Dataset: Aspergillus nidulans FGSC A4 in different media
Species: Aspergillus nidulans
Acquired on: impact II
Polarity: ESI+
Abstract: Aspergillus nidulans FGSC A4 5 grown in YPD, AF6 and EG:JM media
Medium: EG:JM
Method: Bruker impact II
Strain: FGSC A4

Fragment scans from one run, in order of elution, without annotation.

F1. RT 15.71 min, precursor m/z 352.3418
{129.104, 356};
{141.104, 532};
{156.885, 415};
{157.134, 505};
{163.059, 330};
{169.961, 463};
{171.151, 404};
{181.937, 559};
{183.152, 404};
{184.013, 575};
{185.891, 367};
{186.051, 378};
{189.013, 319};
{190.868, 1000};
{194.113, 324};
{202.866, 324};
{207.208, 559};
{210.871, 330};
{211.973, 314};
{214.143, 314};
{216.019, 340};
{217.956, 750};
{219.973, 681};
{220.970, 330};
{221.901, 362};
{225.071, 309};
{227.125, 330};
{228.035, 330};
{230.811, 356};
{232.768, 649};
{236.849, 372};
{238.015, 309};
{244.833, 489};
{254.981, 351};
{277.070, 362};
{310.155, 324}

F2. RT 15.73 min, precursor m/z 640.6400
{119.028, 405};
{127.086, 96};
{133.044, 595};
{134.043, 130};
{135.023, 155};
{136.021, 101};
{143.121, 140};
{149.040, 176};
{157.136, 271};
{185.166, 126};
{189.162, 135};
{199.183, 160};
{203.178, 96};
{211.141, 110};
{231.209, 100};
{241.232, 254};
{245.230, 120};
{249.254, 135};
{255.247, 101};
{259.243, 125};
{295.280, 169};
{296.285, 145};
{299.274, 107};
{309.296, 122};
{311.311, 800};
{312.315, 411};
{313.290, 231};
{313.317, 96};
{329.323, 1000};
{330.325, 434};
{331.306, 151};
{371.313, 135};
{388.213, 105};
{411.092, 117};
{477.703, 135};
{605.428, 215}

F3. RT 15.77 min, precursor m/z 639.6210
{133.044, 154};
{149.039, 84};
{196.965, 72};
{238.003, 72};
{239.232, 111};
{310.158, 217};
{311.312, 602};
{312.314, 188};
{313.308, 77};
{329.322, 1000};
{330.326, 208};
{338.188, 136};
{339.193, 153};
{371.317, 393};
{372.317, 77};
{387.162, 111};
{387.315, 160};
{403.342, 93};
{405.321, 254};
{406.328, 78};
{479.083, 87};
{507.315, 352};
{508.323, 75};
{509.316, 108};
{535.822, 72};
{555.117, 73};
{566.697, 72};
{599.073, 75};
{601.165, 87};
{605.428, 396};
{606.426, 246};
{607.427, 256};
{623.440, 91};
{631.452, 102};
{636.115, 80};
{637.158, 86}

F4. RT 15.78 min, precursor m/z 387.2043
{129.049, 332};
{131.922, 85};
{147.059, 364};
{149.018, 1000};
{167.029, 170};
{222.948, 84};
{227.122, 83};
{241.175, 167};
{242.182, 120};
{243.190, 150};
{250.997, 136};
{254.093, 145};
{259.187, 310};
{262.860, 92};
{282.123, 84};
{283.901, 88};
{296.964, 76};
{300.155, 92};
{301.138, 76};
{310.159, 374};
{310.902, 89};
{319.328, 74};
{325.284, 89};
{332.825, 103};
{343.193, 80};
{344.921, 112};
{346.061, 74};
{347.887, 87};
{364.903, 97};
{369.123, 78};
{369.204, 135};
{371.225, 111};
{371.318, 155};
{383.270, 79};
{383.313, 89};
{385.346, 90}

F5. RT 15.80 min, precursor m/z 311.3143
{128.056, 183};
{131.925, 200};
{135.038, 200};
{136.988, 233};
{139.987, 280};
{140.982, 237};
{141.953, 277};
{159.952, 187};
{162.827, 233};
{164.869, 393};
{168.864, 233};
{176.010, 180};
{176.926, 173};
{177.076, 200};
{178.003, 173};
{182.878, 173};
{185.889, 230};
{186.874, 173};
{189.019, 180};
{191.856, 197};
{201.165, 193};
{203.177, 173};
{206.951, 217};
{220.943, 177};
{225.802, 200};
{229.028, 193};
{231.864, 237};
{232.767, 190};
{237.875, 253};
{237.968, 180};
{241.885, 197};
{247.200, 173};
{256.262, 1000};
{261.901, 200};
{263.872, 197};
{277.214, 180}

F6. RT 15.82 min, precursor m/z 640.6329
{149.038, 55};
{308.163, 14};
{311.310, 154};
{312.312, 38};
{329.324, 205};
{330.326, 46};
{331.327, 13};
{336.174, 15};
{371.315, 66};
{382.028, 14};
{385.330, 22};
{387.313, 39};
{388.312, 19};
{403.342, 21};
{405.320, 40};
{507.321, 43};
{508.318, 64};
{509.317, 27};
{523.744, 19};
{525.330, 25};
{551.069, 15};
{556.667, 13};
{556.891, 15};
{560.040, 16};
{583.680, 16};
{599.148, 16};
{600.424, 16};
{605.430, 81};
{606.434, 52};
{607.058, 13};
{607.428, 23};
{608.427, 26};
{622.389, 14};
{623.446, 15};
{626.435, 13};
{640.634, 1000}

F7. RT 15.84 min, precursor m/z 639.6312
{133.044, 18};
{149.040, 12};
{239.234, 19};
{282.250, 8};
{309.297, 11};
{310.156, 24};
{311.311, 66};
{312.313, 38};
{313.310, 8};
{329.322, 94};
{330.324, 12};
{331.305, 8};
{336.193, 8};
{338.188, 30};
{343.115, 8};
{371.317, 13};
{372.320, 8};
{383.951, 11};
{387.312, 19};
{388.314, 9};
{405.319, 8};
{406.328, 10};
{460.939, 11};
{490.897, 10};
{507.320, 28};
{508.318, 20};
{566.739, 8};
{598.402, 11};
{605.429, 34};
{606.432, 20};
{607.429, 10};
{615.944, 8};
{623.441, 14};
{625.439, 8};
{631.454, 9};
{639.631, 1000}

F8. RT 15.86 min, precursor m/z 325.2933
{172.128, 77};
{174.987, 400};
{176.984, 87};
{183.097, 240};
{191.829, 67};
{200.864, 65};
{201.987, 61};
{205.103, 68};
{209.869, 64};
{233.876, 83};
{242.798, 145};
{244.792, 79};
{245.801, 91};
{247.888, 72};
{250.997, 65};
{260.807, 141};
{262.806, 103};
{262.883, 62};
{263.016, 74};
{265.014, 73};
{279.093, 162};
{279.843, 84};
{282.277, 87};
{284.295, 69};
{285.277, 1000};
{285.824, 63};
{286.282, 168};
{293.209, 126};
{301.836, 89};
{303.285, 111};
{306.938, 63};
{307.219, 114};
{309.293, 82};
{311.273, 62};
{311.311, 69};
{325.291, 875}

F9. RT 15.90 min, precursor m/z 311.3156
{109.975, 386};
{123.111, 350};
{133.096, 421};
{135.112, 350};
{137.005, 364};
{139.986, 393};
{161.983, 593};
{164.869, 557};
{171.134, 536};
{175.114, 386};
{181.891, 371};
{183.878, 379};
{185.147, 400};
{186.876, 579};
{189.874, 436};
{203.100, 393};
{203.980, 371};
{204.979, 357};
{207.002, 386};
{209.977, 586};
{212.874, 486};
{215.865, 386};
{219.882, 364};
{220.024, 371};
{225.053, 379};
{231.885, 371};
{237.987, 464};
{248.918, 400};
{250.998, 379};
{256.260, 1000};
{256.294, 393};
{268.905, 757};
{269.188, 357};
{273.181, 486};
{281.984, 379};
{290.924, 357}

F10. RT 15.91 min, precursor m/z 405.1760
{129.013, 335};
{141.966, 451};
{143.945, 227};
{154.960, 247};
{155.981, 638};
{169.998, 1000};
{184.013, 977};
{185.076, 470};
{188.006, 335};
{193.030, 332};
{197.022, 224};
{198.030, 220};
{210.029, 243};
{212.046, 408};
{212.160, 224};
{223.060, 266};
{224.045, 283};
{226.061, 947};
{228.886, 293};
{236.054, 257};
{238.064, 224};
{239.070, 388};
{240.078, 671};
{251.792, 260};
{256.792, 220};
{267.100, 345};
{272.930, 243};
{275.786, 247};
{279.104, 227};
{281.048, 342};
{281.120, 411};
{294.126, 283};
{308.146, 276};
{319.171, 250};
{322.171, 299};
{323.221, 234}

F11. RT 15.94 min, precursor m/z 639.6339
{133.044, 16};
{149.039, 9};
{309.295, 8};
{311.312, 82};
{312.314, 12};
{313.317, 7};
{329.322, 85};
{330.326, 26};
{331.303, 19};
{335.187, 7};
{338.192, 18};
{371.315, 24};
{385.332, 24};
{387.311, 18};
{405.324, 16};
{406.328, 11};
{463.344, 7};
{468.920, 7};
{507.320, 38};
{507.892, 8};
{508.323, 17};
{509.314, 11};
{527.842, 8};
{534.694, 7};
{568.982, 7};
{590.727, 7};
{595.134, 9};
{595.435, 9};
{598.212, 8};
{605.430, 45};
{606.431, 16};
{607.428, 13};
{620.392, 9};
{635.458, 7};
{636.461, 9};
{639.630, 1000}

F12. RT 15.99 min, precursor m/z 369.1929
{129.049, 458};
{147.060, 208};
{165.086, 128};
{169.998, 321};
{184.013, 290};
{185.018, 124};
{196.033, 121};
{198.029, 248};
{207.097, 177};
{212.044, 403};
{213.049, 166};
{213.981, 132};
{215.974, 1000};
{226.062, 604};
{227.124, 894};
{240.078, 473};
{241.083, 158};
{241.178, 152};
{242.055, 114};
{253.995, 222};
{254.094, 182};
{255.099, 140};
{256.072, 129};
{260.872, 141};
{267.102, 173};
{268.109, 269};
{281.118, 184};
{282.123, 337};
{291.012, 128};
{308.143, 186};
{310.158, 342};
{327.206, 197};
{328.169, 329};
{329.322, 170};
{345.219, 140};
{355.069, 116}
